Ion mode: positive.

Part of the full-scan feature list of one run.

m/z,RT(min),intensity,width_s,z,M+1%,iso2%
350.985,5.16,5.3e3,4,-,-,-
237.002,5.17,3.9e3,4,-,-,-
177.953,5.18,3.5e3,29,-,-,-
419.241,5.19,4.5e3,2,-,-,-
327.177,5.19,3.6e3,3,-,-,-
256.299,5.19,7.0e3,3,-,-,-
372.229,5.19,3.6e3,3,1,30,-
289.104,5.19,3.5e3,3,-,-,-
82.014,5.20,5.2e3,128,-,-,-
288.291,5.20,3.7e3,2,-,-,-
228.267,5.22,4.3e3,4,-,-,-
230.249,5.22,2.0e4,3,1,15,-
272.933,5.23,8.4e3,38,-,-,-
255.945,5.24,1.2e4,33,-,-,-
231.907,5.25,5.8e3,12,-,-,-
167.548,5.25,3.6e3,40,-,-,-
219.896,5.25,3.4e3,23,-,-,-
239.966,5.26,8.3e3,19,-,-,-
236.999,5.26,4.2e3,30,-,-,-
238.216,5.27,5.7e3,3,-,-,-
358.216,5.29,1.4e4,3,-,-,-
134.117,5.31,4.6e3,121,-,-,-
174.127,5.32,1.2e4,3,1,13,-
298.272,5.33,7.8e3,3,-,-,-
388.322,5.34,7.2e3,3,1,16,-
168.029,5.34,4.2e3,1,-,-,-
761.578,5.34,4.0e3,2,-,-,-
324.233,5.35,4.8e3,3,-,-,-
324.238,5.35,4.5e3,3,1,31,-
301.076,5.37,3.5e3,22,-,-,-
399.767,5.39,4.0e3,11,-,-,-
627.533,5.40,3.7e3,110,-,-,-
453.165,5.41,6.7e3,3,1,26,-
126.993,5.41,4.4e3,3,-,-,-
437.192,5.41,2.2e4,3,1,22,5
415.211,5.41,7.1e3,3,1,27,-
231.907,5.41,5.2e3,5,-,-,-
461.270,5.42,4.1e3,2,-,-,-
215.092,5.43,4.9e3,68,-,-,-
168.022,5.43,3.5e3,4,-,-,-
